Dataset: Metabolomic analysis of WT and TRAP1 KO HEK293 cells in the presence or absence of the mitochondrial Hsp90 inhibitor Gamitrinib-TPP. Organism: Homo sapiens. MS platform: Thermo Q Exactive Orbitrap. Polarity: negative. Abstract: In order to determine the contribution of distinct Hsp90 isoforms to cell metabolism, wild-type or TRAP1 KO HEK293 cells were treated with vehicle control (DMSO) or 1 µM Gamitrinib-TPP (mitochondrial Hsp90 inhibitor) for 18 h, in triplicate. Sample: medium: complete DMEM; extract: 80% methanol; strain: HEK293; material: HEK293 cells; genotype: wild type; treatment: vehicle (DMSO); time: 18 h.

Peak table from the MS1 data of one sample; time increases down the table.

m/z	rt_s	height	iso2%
241.218	131	1.2e5	-
297.244	131	9.4e4	-
249.186	131	3.9e4	-
317.251	131	3.6e4	-
127.999	131	2.8e4	-
239.129	133	5.4e4	-
761.595	133	4.1e4	-
239.202	133	3.0e4	-
227.202	134	4.4e5	-
269.213	134	1.3e5	-
277.181	134	1.1e5	-
225.186	134	8.2e4	-
225.062	136	3.1e4	-
115.007	136	2.9e4	-
149.061	136	2.9e4	-
233.046	137	3.0e5	-
213.186	137	1.1e5	-
141.024	137	4.3e4	-
299.259	137	3.6e4	-
83.050	137	2.9e4	-
293.176	138	1.2e5	-
165.041	138	7.3e4	-
277.166	138	7.1e4	-
155.010	138	3.5e4	-
339.145	140	2.9e4	-
229.145	141	1.6e5	-
271.228	141	9.6e4	-
149.061	141	2.7e4	-
193.091	142	7.0e4	-
199.077	142	4.7e4	-
195.139	142	3.9e4	-
185.155	144	1.5e5	-
194.906	144	1.0e5	-
244.138	145	2.9e4	-
289.185	145	2.7e4	-
367.065	146	1.2e5	-
136.027	146	3.5e4	-
164.047	146	3.0e4	-
165.056	146	2.9e4	-
91.030	148	8.1e4	-
255.010	148	5.6e4	-
159.031	148	4.3e4	-
128.026	148	2.9e4	-
130.041	148	2.8e4	-
230.997	149	3.3e4	-
149.061	152	3.3e4	-
141.012	153	4.7e4	-
169.124	153	3.5e4	-
286.917	156	3.0e4	-
128.040	156	2.8e4	-
144.046	158	3.6e4	-
305.161	158	3.1e4	-
248.974	161	4.8e4	-
91.030	162	8.8e4	-
120.057	162	3.7e4	-
130.042	162	3.1e4	-
155.108	164	4.4e4	-
201.113	165	4.8e4	-
141.011	165	4.6e4	-
187.007	166	4.1e5	-
297.135	166	6.0e4	-
357.156	166	4.3e4	-
277.018	166	4.2e4	-
248.080	170	6.5e4	-
498.290	170	6.4e4	-
202.091	170	4.1e4	-
141.012	173	4.8e4	-
239.033	176	1.4e5	-
221.119	176	9.3e4	-
91.030	176	8.2e4	-
214.989	176	3.5e4	-
127.999	177	2.7e4	-
351.034	180	7.0e4	-
164.984	181	2.8e4	-
155.010	181	2.7e4	-
187.098	182	2.9e4	-
277.156	184	4.0e4	-
247.119	184	3.6e4	-
129.092	185	3.5e5	-
201.150	185	3.5e4	-
241.073	186	2.7e5	-
242.177	186	2.5e5	-
188.039	186	1.2e5	-
235.120	186	8.9e4	-
301.107	186	4.2e4	-
265.131	186	3.3e4	-
185.028	188	5.4e4	-
183.066	188	5.3e4	-
173.118	188	4.9e4	-
116.026	189	1.4e5	-
448.307	189	6.2e4	-
267.073	189	5.8e4	-
187.134	189	3.7e4	-
213.964	189	3.5e4	-
248.961	190	4.2e5	-
226.979	190	3.6e5	-
172.991	190	2.8e5	52
152.978	190	7.7e4	-
252.981	190	6.9e4	-
187.015	190	5.9e4	-
103.977	190	5.2e4	-
172.941	190	4.6e4	-
219.010	190	3.6e4	-
228.161	190	3.6e4	-
163.015	190	2.7e4	-
211.059	191	2.0e5	-
170.944	191	1.2e5	-
101.981	191	7.8e4	-
233.041	191	7.1e4	-
169.048	191	6.8e4	-
293.062	191	4.1e4	-
156.912	191	3.5e4	-
127.998	191	3.0e4	-
182.046	193	5.6e4	-
141.012	193	5.0e4	-
180.973	193	4.1e4	-
112.991	194	8.6e4	-
112.979	195	6.1e4	-
112.993	195	4.6e4	-
112.982	197	2.1e5	-
296.083	197	5.5e4	-
165.979	197	3.4e4	-
129.020	198	1.1e5	-
155.010	199	3.3e4	-
165.056	201	3.0e4	-
356.104	202	1.8e5	-
163.040	202	5.8e4	-
149.061	202	5.8e4	-
146.966	203	3.4e5	-
131.060	203	6.3e4	-
141.023	206	4.7e4	-
332.059	206	4.6e4	-
129.052	206	4.4e4	-
93.021	217	3.1e4	-
104.026	217	2.9e4	-
152.010	218	3.6e4	-
155.010	218	3.3e4	-
130.041	218	3.0e4	-
293.055	221	4.0e4	-
317.099	227	6.9e4	-
155.010	227	2.9e4	-
141.011	229	5.4e4	-
146.036	229	3.3e4	-
130.041	229	2.8e4	-
127.026	229	2.8e4	-
149.061	231	4.4e4	-
115.007	231	2.8e4	-
119.947	234	1.3e5	-
125.036	235	2.6e5	-
144.042	235	8.3e4	-
165.078	238	1.7e5	-
164.984	241	2.7e4	-
91.030	243	8.2e4	-
141.013	245	4.3e4	-
150.056	249	5.4e4	-
135.045	250	1.4e5	-
155.010	250	2.9e4	-
149.061	253	3.1e4	-
202.109	255	6.6e4	-
91.030	257	7.5e4	-
236.093	257	3.6e4	-
147.012	257	3.5e4	-
135.045	258	1.4e5	-
473.008	258	2.8e4	-
121.944	259	2.9e4	-
457.035	262	8.4e4	-
206.041	262	4.7e4	-
150.056	263	1.8e5	-
435.052	264	9.3e4	-
411.008	264	5.2e4	-
250.070	264	3.5e4	-
375.031	266	1.3e5	-
138.056	266	4.5e4	-
155.010	266	3.1e4	-
159.042	266	2.8e4	-
165.056	266	2.8e4	-
438.027	266	2.7e4	-
204.043	267	1.4e5	-
391.006	267	4.2e4	-
166.051	271	1.3e5	-
371.060	271	1.3e5	-
197.043	274	8.8e4	-
141.011	274	4.2e4	-
91.030	275	9.6e4	-
136.052	275	5.1e4	-
147.031	275	5.0e4	-
149.047	275	4.8e4	-
159.031	275	4.0e4	-
148.052	275	3.7e4	-
160.027	275	3.4e4	-
137.011	275	3.2e4	-
150.042	275	3.1e4	-
144.021	275	3.0e4	-
162.042	275	3.0e4	-
109.004	275	2.9e4	-
175.026	275	2.8e4	-
130.041	276	4.4e4	-
124.015	276	3.1e4	-
79.030	276	2.8e4	-
242.177	278	4.0e4	-
172.999	278	2.7e4	-
172.098	280	4.7e4	-
155.010	283	3.3e4	-
141.012	290	5.0e4	-
168.836	291	2.8e4	-
112.024	295	5.3e4	-
149.060	295	2.8e4	-
281.089	298	2.8e4	-
192.067	299	1.2e5	-
170.833	302	3.5e4	-
158.082	303	9.5e4	-
141.013	303	4.9e4	-
220.065	304	2.8e4	-
169.992	311	1.7e5	-
104.021	311	8.2e4	-
241.120	311	4.0e4	-
126.002	314	1.3e5	-
141.012	314	5.6e4	-
188.093	319	5.0e4	-
272.058	325	7.2e4	-
248.013	325	3.3e4	-
275.032	326	4.5e4	-
178.051	327	4.0e5	-
141.012	333	5.8e4	-
91.030	334	6.6e4	-
141.012	334	6.4e4	-
186.150	334	3.4e4	-
290.161	334	3.3e4	-
158.119	335	3.2e4	-
257.078	351	5.7e4	-
146.028	351	4.3e4	-
302.948	353	3.4e4	-
176.039	354	4.9e4	-
203.002	355	4.3e4	-
286.974	358	6.7e4	-
141.012	361	6.5e4	-
147.066	361	6.5e4	-
133.992	362	1.1e5	-
265.094	369	5.6e4	-
206.049	369	3.8e4	-
143.992	370	1.9e5	-
243.062	374	6.8e4	-
141.013	375	5.3e4	-
195.088	379	5.8e4	-
276.145	381	5.9e4	-
142.996	381	5.5e4	-
232.156	381	3.2e4	-
283.052	381	3.0e4	-
172.134	382	6.4e4	-
358.149	382	4.3e4	-
158.119	383	7.4e4	-
151.061	383	6.9e4	-
155.033	383	6.2e4	-
202.109	383	4.6e4	-
242.013	383	3.6e4	-
245.078	384	3.1e5	-
305.099	384	1.2e5	-
281.055	384	8.2e4	-
141.012	384	6.4e4	-
216.124	384	5.6e4	-
308.074	384	3.7e4	-
238.995	386	2.9e4	-
144.103	387	4.3e4	-
141.023	392	6.8e4	-
141.012	396	6.9e4	-
410.988	396	4.0e4	-
328.985	398	8.1e4	-
381.010	398	6.0e4	-
204.067	398	4.9e4	-
254.949	398	2.7e4	-
246.981	399	1.8e5	-
368.977	399	3.4e4	-
262.955	400	6.9e4	-
141.022	400	5.6e4	-
336.899	400	3.1e4	-
360.990	403	2.9e4	-
162.023	404	2.5e5	-
278.987	404	2.8e4	-
285.026	404	2.7e4	-
274.037	406	9.0e4	-
463.012	406	4.0e4	-
226.084	406	2.8e4	-
114.056	407	1.8e5	-
179.035	407	1.2e5	-
365.032	407	9.7e4	-
277.011	407	4.0e4	-
284.030	407	3.4e4	-
322.115	407	2.7e4	-
387.027	408	7.8e4	-
345.016	408	7.7e4	-
336.964	408	3.6e4	-
147.031	408	2.7e4	-
447.035	410	5.4e4	-
344.959	410	4.0e4	-
400.999	410	3.4e4	-
209.005	411	4.4e4	-
269.013	412	2.9e4	-
320.998	412	2.9e4	-
119.031	416	2.7e4	-
164.063	418	1.2e5	-
110.976	418	1.0e5	-
169.012	418	3.8e4	-
248.054	419	6.9e4	-
249.049	420	2.5e5	-
410.081	420	1.0e5	-
352.039	420	5.8e4	-
164.059	420	3.8e4	-
155.010	420	2.8e4	-
304.034	420	2.7e4	-
552.093	420	2.7e4	-
262.049	421	1.1e5	-
388.087	421	9.8e4	-
433.136	421	6.7e4	-
493.144	421	3.4e4	-
450.073	421	2.7e4	-
351.133	423	3.7e5	-
328.078	423	2.8e5	-
222.030	423	2.1e5	31
204.064	423	1.8e5	-
306.084	423	1.2e5	-
286.067	423	1.1e5	-
368.070	423	7.5e4	-
470.090	423	5.8e4	-
344.052	423	5.0e4	-
486.067	423	3.4e4	-
515.139	423	3.3e4	-
192.067	423	3.3e4	-
338.037	423	3.0e4	-
314.062	423	2.7e4	-
260.060	424	2.0e5	-
232.059	424	8.9e4	-
322.061	424	6.4e4	-
492.084	424	3.6e4	-
155.035	424	3.1e4	-
164.066	425	2.2e5	-
165.069	425	1.3e5	-
164.129	425	5.8e4	-
404.064	425	4.5e4	-
111.020	426	2.8e5	-
319.074	428	1.4e5	-
134.008	428	8.8e4	-
146.028	428	8.7e4	-
202.030	428	4.0e4	-
189.034	429	1.4e5	-
176.039	429	2.8e4	-
214.016	430	2.4e5	-
189.971	430	5.7e4	-
142.026	430	5.1e4	-
296.019	430	4.7e4	-
317.148	431	1.7e5	-
130.081	431	1.4e5	-
216.990	431	6.8e4	-
153.994	431	4.5e4	-
235.998	431	2.9e4	-
399.151	431	2.8e4	-
285.089	433	8.4e4	-
141.012	434	6.9e4	-
130.082	435	2.9e5	-
130.048	435	1.4e5	-
130.097	435	4.9e4	-
130.076	435	3.8e4	-
295.097	435	3.1e4	-
149.061	435	2.7e4	-
226.075	436	2.8e5	-
228.064	436	1.1e5	-
133.051	436	9.8e4	-
283.164	437	3.2e5	-
131.084	437	1.8e5	-
158.082	437	9.0e4	-
252.083	437	9.0e4	-
214.070	437	5.6e4	-
365.167	437	5.6e4	-
119.039	437	3.2e4	-
343.173	437	2.8e4	-
202.030	439	4.6e4	-
142.026	439	4.4e4	-
344.133	439	3.8e4	-
219.087	439	3.7e4	-
124.004	440	9.4e4	-
371.180	440	5.4e4	-
318.055	440	4.2e4	-
249.055	440	3.7e4	-
437.214	441	1.8e5	-
256.077	441	1.0e5	-
158.119	441	7.8e4	-
184.098	441	5.7e4	-
202.109	441	4.0e4	-
274.097	441	3.3e4	-
155.010	441	3.1e4	-
453.183	441	2.7e4	-
254.080	442	3.7e5	-
267.074	442	2.7e5	-
176.093	442	1.6e5	-
322.077	442	9.9e4	-
146.082	442	7.6e4	-
141.023	442	6.8e4	-
91.030	442	5.9e4	-
219.101	442	4.8e4	-
352.105	442	3.0e4	-
240.085	442	2.8e4	-
